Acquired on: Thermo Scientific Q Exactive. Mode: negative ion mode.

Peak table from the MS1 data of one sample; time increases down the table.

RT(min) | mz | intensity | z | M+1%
15.56 | 98.972 | 8.2e4 | - | -
15.56 | 336.887 | 8.1e4 | - | -
15.56 | 150.056 | 8.0e4 | - | -
15.56 | 114.934 | 7.6e4 | - | -
15.56 | 177.040 | 6.2e4 | - | -
15.56 | 132.057 | 5.2e4 | - | -
15.56 | 139.051 | 4.7e4 | - | -
15.56 | 137.072 | 4.2e4 | - | -
15.56 | 121.072 | 3.8e4 | - | -
15.56 | 171.911 | 3.7e4 | - | -
15.56 | 112.051 | 3.7e4 | - | -
15.56 | 175.025 | 3.6e4 | - | -
15.56 | 168.078 | 3.2e4 | - | -
15.57 | 134.895 | 2.9e5 | - | -
15.57 | 158.939 | 1.9e5 | - | -
15.57 | 99.926 | 1.9e5 | - | -
15.57 | 123.057 | 1.5e5 | - | -
15.57 | 82.041 | 1.4e5 | - | -
15.57 | 117.929 | 1.4e5 | - | -
15.57 | 272.883 | 1.4e5 | - | -
15.57 | 143.916 | 1.2e5 | - | -
15.57 | 136.892 | 9.5e4 | - | -
15.57 | 198.918 | 8.0e4 | - | -
15.57 | 179.056 | 6.7e4 | - | -
15.57 | 205.035 | 6.2e4 | - | -
15.57 | 254.959 | 5.3e4 | - | -
15.57 | 173.009 | 5.3e4 | - | -
15.57 | 150.067 | 3.7e4 | - | -
15.57 | 279.233 | 3.4e4 | - | -
15.57 | 153.067 | 3.4e4 | - | -
15.57 | 273.883 | 3.2e4 | - | -
15.57 | 456.846 | 3.2e4 | - | -
15.57 | 115.051 | 3.2e4 | - | -
15.58 | 314.905 | 1.6e5 | - | -
15.58 | 197.895 | 1.3e5 | - | -
15.58 | 135.045 | 1.1e5 | 1 | 17
15.58 | 163.025 | 9.1e4 | - | -
15.58 | 178.884 | 6.0e4 | - | -
15.58 | 161.914 | 4.4e4 | - | -
15.58 | 118.999 | 3.3e4 | - | -
15.59 | 274.872 | 1.6e5 | - | -
15.59 | 292.923 | 1.3e5 | - | -
15.59 | 412.882 | 7.9e4 | - | -
15.59 | 242.080 | 5.7e4 | - | -
15.59 | 158.925 | 4.9e4 | - | -
15.59 | 434.864 | 4.9e4 | - | -
15.59 | 334.880 | 4.3e4 | - | -
15.59 | 356.862 | 3.5e4 | - | -
15.59 | 220.073 | 3.1e4 | - | -
15.59 | 198.893 | 3.1e4 | - | -
15.60 | 168.043 | 3.4e4 | - | -
15.60 | 98.956 | 3.3e4 | - | -
15.61 | 236.903 | 7.3e4 | - | -
15.61 | 80.963 | 5.2e4 | - | -
15.62 | 314.880 | 7.6e4 | - | -
15.63 | 159.965 | 1.9e5 | - | -
15.63 | 97.001 | 1.8e5 | - | -
15.63 | 78.937 | 6.2e4 | - | -
15.63 | 191.106 | 4.2e4 | - | -
15.63 | 312.891 | 3.4e4 | - | -
15.64 | 156.999 | 1.4e5 | - | -
15.64 | 140.977 | 3.9e4 | - | -
15.67 | 124.052 | 3.4e5 | - | -
15.67 | 269.212 | 1.5e5 | - | -
15.67 | 297.243 | 1.2e5 | - | -
15.67 | 224.166 | 1.1e5 | - | -
15.67 | 271.228 | 1.0e5 | - | -
15.67 | 125.055 | 9.0e4 | - | -
15.67 | 158.082 | 7.1e4 | - | -
15.67 | 172.098 | 6.8e4 | - | -
15.67 | 138.980 | 6.0e4 | - | -
15.67 | 187.134 | 4.3e4 | - | -
15.67 | 152.047 | 3.9e4 | - | -
15.67 | 255.197 | 3.8e4 | - | -
15.67 | 299.259 | 3.5e4 | - | -
15.67 | 155.046 | 3.1e4 | - | -
15.68 | 280.910 | 3.9e4 | - | -
15.69 | 155.063 | 6.1e4 | - | -
15.70 | 135.045 | 1.1e5 | - | -
15.70 | 108.046 | 7.9e4 | - | -
15.70 | 144.045 | 7.4e4 | - | -
15.70 | 110.036 | 5.6e4 | - | -
15.70 | 197.093 | 3.3e4 | - | -
15.71 | 102.056 | 1.5e5 | - | -
15.71 | 184.098 | 1.3e5 | - | -
15.71 | 164.072 | 1.0e5 | - | -
15.71 | 99.045 | 1.0e5 | - | -
15.71 | 124.040 | 9.2e4 | - | -
15.71 | 390.294 | 6.7e4 | - | -
15.71 | 241.108 | 5.1e4 | - | -
15.71 | 122.061 | 4.2e4 | - | -
15.71 | 173.957 | 3.8e4 | - | -
15.71 | 95.050 | 3.3e4 | - | -
15.71 | 303.145 | 3.2e4 | - | -
15.72 | 293.176 | 2.8e5 | - | -
15.72 | 299.202 | 1.0e5 | - | -
15.72 | 352.213 | 8.9e4 | - | -
15.72 | 346.260 | 8.5e4 | - | -
15.72 | 118.051 | 7.0e4 | - | -
15.72 | 215.051 | 6.6e4 | - | -
15.72 | 301.217 | 5.2e4 | - | -
15.72 | 235.182 | 4.1e4 | - | -
15.72 | 121.041 | 3.7e4 | - | -
15.72 | 120.987 | 3.5e4 | - | -
15.72 | 116.973 | 3.5e4 | - | -
15.73 | 140.964 | 9.4e4 | - | -
15.73 | 154.941 | 5.9e4 | - | -
15.73 | 190.936 | 3.4e4 | - | -
15.76 | 185.072 | 3.6e4 | - | -
15.80 | 199.947 | 3.1e4 | - | -
15.82 | 97.000 | 1.2e5 | - | -
15.82 | 141.071 | 1.0e5 | - | -
15.82 | 155.064 | 7.1e4 | - | -
15.82 | 78.981 | 3.6e4 | - | -
15.82 | 121.073 | 3.1e4 | - | -
15.84 | 176.944 | 3.7e4 | - | -
15.85 | 135.045 | 9.8e4 | - | -
15.85 | 173.957 | 6.7e4 | - | -
15.86 | 198.983 | 4.1e4 | - | -
15.87 | 200.943 | 9.7e4 | - | -
15.87 | 95.010 | 4.7e4 | - | -
15.90 | 154.940 | 7.5e4 | - | -
15.92 | 293.997 | 8.7e4 | - | -
15.95 | 97.000 | 1.1e5 | - | -
15.95 | 78.981 | 3.3e4 | - | -
15.95 | 372.971 | 3.3e4 | - | -
15.97 | 96.939 | 1.0e5 | - | -
15.97 | 140.964 | 1.0e5 | - | -
15.97 | 154.941 | 7.7e4 | - | -
15.97 | 98.974 | 6.6e4 | - | -
15.97 | 94.951 | 4.1e4 | - | -
15.97 | 236.988 | 3.4e4 | - | -
16.00 | 173.957 | 6.1e4 | - | -
16.03 | 140.963 | 1.1e5 | - | -
16.03 | 96.939 | 1.0e5 | - | -
16.03 | 154.940 | 8.0e4 | - | -
16.03 | 94.951 | 5.5e4 | - | -
16.06 | 141.071 | 1.1e5 | - | -
16.06 | 155.063 | 8.2e4 | - | -
16.06 | 121.072 | 3.3e4 | - | -
16.09 | 95.010 | 5.6e4 | - | -
16.10 | 175.946 | 5.4e4 | - | -
16.13 | 278.921 | 4.9e4 | - | -
16.15 | 164.072 | 8.8e4 | - | -
16.15 | 145.098 | 5.1e4 | - | -
16.15 | 117.075 | 3.4e4 | - | -
16.16 | 269.212 | 8.2e4 | - | -
16.16 | 159.103 | 6.4e4 | - | -
16.16 | 271.228 | 5.9e4 | - | -
16.17 | 157.006 | 9.3e4 | - | -
16.20 | 141.071 | 9.1e4 | - | -
16.20 | 97.001 | 8.7e4 | - | -
16.20 | 155.064 | 7.4e4 | - | -
16.20 | 95.011 | 3.7e4 | - | -
16.22 | 98.025 | 2.5e5 | - | -
16.22 | 124.052 | 2.4e5 | - | -
16.22 | 131.071 | 1.6e5 | - | -
16.22 | 116.035 | 1.2e5 | - | -
16.22 | 105.017 | 1.2e5 | - | -
16.22 | 135.045 | 1.2e5 | - | -
16.22 | 118.051 | 1.1e5 | - | -
16.22 | 92.034 | 9.7e4 | - | -
16.22 | 145.087 | 9.1e4 | - | -
16.22 | 130.051 | 8.4e4 | - | -
16.22 | 158.082 | 6.4e4 | - | -
16.22 | 144.067 | 6.3e4 | - | -
16.22 | 110.025 | 5.8e4 | - | -
16.22 | 104.021 | 4.7e4 | - | -
16.22 | 196.073 | 3.4e4 | - | -
16.22 | 127.015 | 3.2e4 | - | -
16.22 | 141.030 | 3.1e4 | - | -
16.22 | 88.998 | 3.1e4 | - | -
16.30 | 389.291 | 3.1e5 | - | -
16.30 | 124.052 | 2.6e5 | - | -
16.30 | 269.212 | 1.2e5 | - | -
16.30 | 297.244 | 8.3e4 | - | -
16.30 | 271.228 | 8.0e4 | - | -
16.31 | 130.061 | 3.4e5 | - | -
16.31 | 135.045 | 1.2e5 | 1 | 14
16.31 | 346.260 | 7.5e4 | - | -
16.31 | 125.036 | 7.5e4 | - | -
16.31 | 165.078 | 7.2e4 | - | -
16.31 | 151.051 | 7.1e4 | - | -
16.31 | 132.057 | 6.7e4 | - | -
16.31 | 99.047 | 6.6e4 | - | -
16.31 | 138.067 | 5.7e4 | - | -
16.31 | 185.072 | 5.6e4 | - | -
16.31 | 111.057 | 5.1e4 | - | -
16.31 | 165.067 | 4.8e4 | - | -
16.31 | 153.067 | 4.7e4 | - | -
16.31 | 139.051 | 4.3e4 | - | -
16.31 | 152.083 | 3.6e4 | - | -
16.31 | 112.051 | 3.4e4 | - | -
16.31 | 157.108 | 3.2e4 | - | -
16.31 | 254.115 | 3.2e4 | - | -
16.35 | 94.951 | 5.8e4 | - | -
16.35 | 95.011 | 3.3e4 | - | -
16.38 | 140.963 | 1.1e5 | - | -
16.38 | 96.939 | 9.6e4 | - | -
16.38 | 154.940 | 8.7e4 | - | -
16.38 | 213.150 | 7.2e4 | - | -
16.38 | 297.244 | 6.8e4 | - | -
16.38 | 224.166 | 6.7e4 | - | -
16.39 | 124.052 | 2.8e5 | - | -
16.39 | 269.212 | 1.0e5 | - | -
16.39 | 164.072 | 7.5e4 | - | -
16.39 | 92.035 | 7.3e4 | - | -
16.39 | 125.055 | 7.2e4 | - | -
16.39 | 118.051 | 6.6e4 | - | -
16.39 | 271.228 | 6.3e4 | - | -
16.39 | 173.118 | 5.0e4 | - | -
16.39 | 130.051 | 4.9e4 | - | -
16.39 | 155.083 | 4.4e4 | - | -
16.39 | 141.067 | 3.3e4 | - | -
16.39 | 172.098 | 3.3e4 | - | -
16.41 | 141.070 | 1.0e5 | - | -
16.41 | 97.000 | 8.6e4 | - | -
16.41 | 95.010 | 5.7e4 | - | -
16.43 | 140.964 | 9.6e4 | - | -
16.43 | 135.045 | 9.3e4 | - | -
16.43 | 96.939 | 7.9e4 | - | -
16.43 | 154.941 | 7.7e4 | - | -
16.43 | 94.951 | 5.3e4 | - | -
16.44 | 141.071 | 9.9e4 | - | -
16.44 | 97.001 | 8.1e4 | - | -
16.44 | 95.011 | 5.8e4 | - | -
16.46 | 131.091 | 5.5e4 | - | -
16.46 | 107.036 | 4.1e4 | - | -
16.46 | 166.062 | 3.7e4 | - | -
16.47 | 269.212 | 2.9e5 | - | -
16.47 | 124.052 | 2.4e5 | - | -
16.47 | 135.045 | 2.3e5 | - | -
16.47 | 271.228 | 2.3e5 | - | -
16.47 | 137.061 | 2.2e5 | - | -
16.47 | 297.243 | 1.5e5 | - | -
16.47 | 391.021 | 1.4e5 | - | -
16.47 | 213.150 | 1.2e5 | - | -
16.47 | 118.030 | 1.2e5 | - | -
16.47 | 137.036 | 1.2e5 | - | -
16.47 | 139.020 | 1.2e5 | - | -
16.47 | 109.030 | 1.2e5 | - | -
16.47 | 140.963 | 1.1e5 | - | -
16.47 | 185.118 | 1.0e5 | - | -
16.47 | 144.045 | 9.6e4 | - | -
16.47 | 159.103 | 9.3e4 | - | -
16.47 | 96.939 | 9.3e4 | - | -
16.47 | 145.087 | 9.2e4 | - | -
16.47 | 199.134 | 8.6e4 | - | -
16.47 | 123.045 | 7.6e4 | - | -
16.47 | 99.047 | 7.3e4 | - | -
16.47 | 303.233 | 7.1e4 | - | -
16.47 | 173.118 | 7.0e4 | - | -
16.47 | 158.082 | 6.9e4 | - | -
16.47 | 239.129 | 6.7e4 | - | -
16.47 | 144.067 | 6.6e4 | - | -
16.47 | 125.055 | 6.5e4 | - | -
16.47 | 145.098 | 6.0e4 | - | -
16.47 | 191.113 | 5.0e4 | - | -
16.47 | 227.165 | 4.9e4 | - | -
16.47 | 187.134 | 4.9e4 | - | -
16.47 | 166.014 | 4.7e4 | - | -
16.47 | 130.059 | 4.7e4 | - | -
16.47 | 128.045 | 4.4e4 | - | -
16.47 | 191.107 | 3.4e4 | - | -
16.47 | 118.051 | 3.3e4 | - | -
16.50 | 157.006 | 9.8e4 | 1 | 16
16.52 | 120.038 | 9.1e4 | - | -
16.55 | 94.951 | 6.1e4 | - | -
16.58 | 154.940 | 8.4e4 | - | -
16.61 | 95.010 | 6.2e4 | - | -
16.62 | 135.045 | 8.2e4 | 1 | 13
16.66 | 141.071 | 1.1e5 | - | -
16.66 | 97.000 | 8.4e4 | - | -
16.67 | 155.064 | 8.8e4 | - | -
16.68 | 124.052 | 1.9e5 | 1 | 18
16.68 | 269.212 | 1.1e5 | - | -
16.68 | 271.228 | 7.3e4 | - | -
16.68 | 158.082 | 3.2e4 | - | -
16.70 | 140.963 | 1.0e5 | - | -
16.70 | 154.940 | 8.6e4 | - | -
16.72 | 135.045 | 9.2e4 | - | -
16.72 | 95.011 | 5.5e4 | - | -
16.73 | 155.064 | 7.4e4 | - | -
16.73 | 97.001 | 6.7e4 | - | -
16.76 | 76.970 | 2.0e5 | - | -
16.77 | 154.940 | 9.1e4 | - | -
16.77 | 94.951 | 6.6e4 | - | -
16.78 | 140.963 | 1.1e5 | - | -
16.79 | 96.939 | 7.7e4 | - | -
16.84 | 135.045 | 1.2e5 | - | -
16.84 | 269.212 | 1.0e5 | - | -
16.84 | 271.228 | 7.7e4 | - | -
16.84 | 297.244 | 6.9e4 | - | -
16.84 | 158.082 | 3.6e4 | - | -
16.85 | 130.061 | 2.3e5 | - | -
16.85 | 124.052 | 1.9e5 | - | -
16.85 | 105.017 | 9.9e4 | - | -
16.85 | 124.040 | 8.3e4 | - | -
16.85 | 151.061 | 7.1e4 | - | -
16.85 | 99.047 | 6.7e4 | - | -
16.85 | 224.166 | 6.2e4 | - | -
16.85 | 164.072 | 6.1e4 | - | -
16.85 | 92.035 | 5.3e4 | - | -
16.85 | 144.067 | 4.6e4 | - | -
16.85 | 173.118 | 4.0e4 | - | -
16.85 | 165.078 | 4.0e4 | - | -
16.85 | 132.057 | 3.9e4 | - | -
16.85 | 77.015 | 3.8e4 | - | -
16.92 | 124.052 | 1.7e5 | - | -
16.92 | 157.006 | 1.0e5 | - | -
16.92 | 269.212 | 9.7e4 | - | -
16.92 | 120.038 | 8.6e4 | - | -
16.92 | 297.244 | 6.4e4 | - | -
16.92 | 271.228 | 6.4e4 | - | -
16.92 | 191.113 | 5.8e4 | - | -
16.96 | 138.971 | 8.2e4 | - | -
16.97 | 155.064 | 7.5e4 | - | -
16.97 | 154.941 | 6.8e4 | - | -
16.97 | 97.001 | 6.6e4 | - | -
16.97 | 95.011 | 5.6e4 | - | -
16.98 | 121.072 | 3.4e4 | - | -
16.99 | 213.964 | 5.5e4 | - | -
16.99 | 165.041 | 3.2e4 | - | -
17.00 | 95.976 | 1.2e5 | - | -
17.03 | 252.924 | 1.9e5 | - | -
17.03 | 95.010 | 6.7e4 | - | -
17.04 | 288.950 | 3.8e4 | - | -
17.05 | 140.964 | 9.9e4 | - | -
17.05 | 96.939 | 6.9e4 | - | -
17.07 | 141.070 | 1.0e5 | - | -
17.08 | 155.063 | 8.9e4 | - | -
17.08 | 97.000 | 7.6e4 | - | -
17.08 | 194.993 | 3.4e4 | - | -
17.09 | 111.020 | 2.8e5 | - | -
17.09 | 92.034 | 5.5e4 | - | -
17.09 | 77.015 | 4.2e4 | - | -
17.10 | 122.035 | 4.6e4 | - | -
17.12 | 140.963 | 1.1e5 | - | -
17.12 | 154.940 | 8.5e4 | - | -
17.12 | 96.939 | 7.4e4 | - | -
17.12 | 94.951 | 7.0e4 | - | -
17.17 | 312.891 | 3.7e4 | - | -
17.18 | 124.052 | 1.5e5 | - | -
17.19 | 196.910 | 5.6e4 | - | -
17.21 | 121.072 | 3.1e4 | - | -
17.22 | 192.911 | 2.0e5 | - | -
17.22 | 141.071 | 1.1e5 | - | -
17.22 | 155.064 | 9.3e4 | - | -
17.22 | 97.000 | 7.7e4 | - | -
17.22 | 273.883 | 6.1e4 | - | -
17.22 | 194.993 | 3.9e4 | - | -
17.23 | 95.010 | 6.9e4 | - | -
17.24 | 99.006 | 2.8e5 | - | -
17.26 | 236.953 | 2.7e5 | - | -
17.26 | 196.903 | 9.8e4 | - | -
17.27 | 272.883 | 2.9e5 | - | -
17.30 | 96.939 | 7.3e4 | - | -
17.30 | 94.951 | 6.1e4 | - | -
17.30 | 194.820 | 3.1e4 | - | -
17.31 | 196.904 | 6.4e4 | - | -
17.32 | 134.895 | 8.8e4 | - | -
17.33 | 278.000 | 1.3e5 | - | -
17.33 | 141.071 | 1.1e5 | - | -
17.36 | 130.061 | 3.4e5 | - | -
17.36 | 98.025 | 2.9e5 | - | -
17.36 | 117.056 | 2.4e5 | - | -
17.36 | 124.052 | 2.4e5 | - | -
17.36 | 92.034 | 1.6e5 | - | -
17.36 | 116.035 | 1.5e5 | - | -
17.36 | 124.040 | 1.1e5 | - | -
17.36 | 130.051 | 9.4e4 | - | -
17.36 | 90.028 | 8.8e4 | - | -
17.36 | 151.051 | 8.4e4 | - | -
17.36 | 100.004 | 8.3e4 | - | -
17.36 | 118.051 | 8.1e4 | - | -
17.36 | 121.073 | 8.0e4 | - | -
17.36 | 97.000 | 7.2e4 | - | -
17.36 | 105.017 | 7.2e4 | - | -
17.36 | 125.036 | 7.2e4 | - | -
17.36 | 346.260 | 7.0e4 | - | -
17.36 | 144.067 | 6.9e4 | - | -
17.36 | 110.025 | 6.8e4 | - | -
17.36 | 165.078 | 6.8e4 | - | -
17.36 | 191.113 | 6.7e4 | - | -
17.36 | 196.073 | 6.3e4 | - | -
17.36 | 138.067 | 6.0e4 | - | -
17.36 | 158.082 | 5.8e4 | - | -
17.36 | 164.072 | 5.8e4 | - | -
17.36 | 165.067 | 5.2e4 | - | -
17.36 | 155.083 | 4.8e4 | - | -
17.36 | 153.067 | 4.6e4 | - | -
17.36 | 89.051 | 4.3e4 | - | -
17.36 | 120.988 | 4.3e4 | - | -
17.36 | 141.067 | 3.8e4 | - | -
17.36 | 127.015 | 3.6e4 | - | -
17.36 | 132.057 | 3.5e4 | - | -
17.36 | 148.063 | 3.3e4 | - | -
17.39 | 140.963 | 1.0e5 | - | -
17.40 | 247.990 | 3.8e4 | - | -
17.41 | 330.902 | 3.4e4 | - | -
